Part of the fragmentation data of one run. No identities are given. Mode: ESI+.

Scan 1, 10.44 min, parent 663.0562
(663.0566,999) (117.0788,18) (373.2040,16) (447.2515,16) (433.2362,15) (607.3445,14) (621.3621,13) (389.2136,13) (409.2291,13) (489.7809,13) (380.2097,11) (371.2079,11) (313.1707,11) (175.1164,11) (233.1494,10) (491.2736,10) (489.2743,10) (554.3231,10) (467.2629,10) (505.2898,10) (518.2954,10) (409.7285,9)

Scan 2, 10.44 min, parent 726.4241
(726.4238,999) (678.0634,29) (677.7328,26) (677.3987,26) (447.2525,16) (678.3961,15) (475.2619,15) (453.2526,13) (419.2235,12) (439.2369,12) (313.1672,12) (117.0811,11) (460.2617,11) (497.2761,10) (175.1169,10) (381.1962,10) (709.4047,9) (497.7848,9) (157.0895,9) (391.1912,9) (366.2011,9) (449.2304,8)

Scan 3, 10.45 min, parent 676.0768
(628.7040,999) (621.3649,919) (447.2531,875) (467.2645,864) (389.2138,770) (419.2223,759) (629.0405,745) (511.2927,719) (482.2712,713) (409.2326,692) (651.3687,663) (402.2224,656) (672.7249,656) (563.3261,597) (482.7717,593) (361.1873,579) (395.2194,578) (366.6986,564) (593.3276,559) (453.7505,551) (313.1696,539) (438.2440,519)

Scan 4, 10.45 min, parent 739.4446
(735.7518,999) (736.0919,806) (467.2623,610) (447.2509,595) (409.2263,528) (692.4055,521) (313.1736,485) (519.2815,478) (505.2887,477) (736.4224,432) (438.2444,420) (563.3234,419) (157.1084,411) (461.2423,410) (433.2371,398) (490.2678,395) (692.7477,381) (621.3572,380) (737.4277,370) (432.7307,368) (432.2328,350) (725.3954,341)

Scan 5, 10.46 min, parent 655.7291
(375.2007,999) (447.2519,819) (652.8676,807) (460.2546,681) (653.3615,680) (431.2389,656) (433.2379,649) (117.0794,556) (438.2476,542) (402.2233,493) (380.2076,480) (505.2890,480) (344.1834,474) (373.1977,469) (431.7382,466) (115.0649,452) (389.2151,437) (313.1695,430) (409.2290,424) (179.0979,411) (460.7596,411) (653.1252,411)

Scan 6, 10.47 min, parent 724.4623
(677.7512,999) (721.4383,980) (677.4185,699) (721.1091,534) (678.0895,499) (447.2696,461) (721.7750,434) (497.2889,420) (117.0836,363) (389.2267,342) (505.3089,339) (467.2822,335) (496.3025,329) (621.3849,319) (410.2364,314) (439.2514,309) (679.4246,302) (402.2341,295) (352.1953,294) (722.1078,294) (468.7712,287) (678.4167,287)

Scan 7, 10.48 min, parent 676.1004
(424.2476,999) (117.0838,985) (389.2312,978) (505.3083,963) (453.2665,896) (373.2179,864) (419.2412,850) (672.7565,828) (433.2538,818) (391.2087,814) (621.3848,800) (197.1025,761) (651.3854,757) (673.0748,739) (395.2266,725) (335.1885,715) (482.7882,665) (361.2020,661) (490.2743,637) (467.2786,612) (629.0508,612) (629.3954,601)

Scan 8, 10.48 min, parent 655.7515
(460.2697,999) (409.2424,753) (117.0847,642) (438.2640,543) (402.2391,530) (373.2198,481) (433.2522,476) (431.7569,472) (389.2301,450) (447.2688,438) (489.2930,432) (431.2543,415) (496.8021,395) (380.2244,375) (467.2785,355) (621.3837,348) (313.1803,347) (375.2086,347) (371.2216,323) (467.7824,306) (317.1739,303) (653.3954,296)

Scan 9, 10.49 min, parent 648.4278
(648.4285,999) (496.3171,29) (505.3219,25) (467.2960,24) (447.2850,22) (409.2558,20) (621.4044,20) (371.2357,17) (438.2779,17) (645.6575,14) (389.2446,14) (563.3679,13) (351.2214,13) (117.0878,13) (108.0831,13) (429.2731,12) (380.2376,11) (645.9083,11) (646.4138,11) (175.1291,11) (628.7435,9) (400.2568,9)

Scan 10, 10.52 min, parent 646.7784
(447.2852,999) (563.3657,560) (467.3006,550) (389.2448,525) (621.4081,481) (438.2771,456) (380.2395,433) (438.7827,422) (117.0873,389) (496.3205,379) (505.3299,366) (175.1289,345) (313.1912,327) (409.2599,323) (409.7584,315) (371.2330,284) (643.7618,283) (186.1208,272) (331.2056,258) (351.2201,254) (380.7393,222) (554.3651,218)

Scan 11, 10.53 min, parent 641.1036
(447.2849,999) (409.2587,819) (467.3006,777) (380.2383,740) (438.2806,721) (409.7606,654) (389.2444,653) (496.3220,610) (351.2190,511) (496.8209,483) (438.7823,480) (467.8019,472) (380.7376,422) (525.3449,422) (505.3271,410) (117.0910,386) (175.1286,383) (621.4039,373) (371.2364,338) (554.3641,323) (448.2873,287) (563.3646,273)

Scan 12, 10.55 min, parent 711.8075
(711.8078,999) (663.4415,12) (475.2973,11) (389.2453,11) (467.3043,11) (679.4495,10) (505.3275,10) (175.1320,9) (446.2797,8) (409.2643,8) (351.2195,8) (438.2786,8) (388.2383,7) (504.8228,7) (563.3680,7) (525.3422,7) (405.2386,7) (663.1038,7) (504.3167,7) (417.2634,7) (463.2828,6) (388.7412,6)

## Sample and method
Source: Mus musculus
Mass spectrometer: maXis
Time: day of treatment: d3
Treatment: pHMO in drinking water
Treatment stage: Treatment
Method: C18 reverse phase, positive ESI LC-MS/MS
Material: feces
Tags: Metabolomics
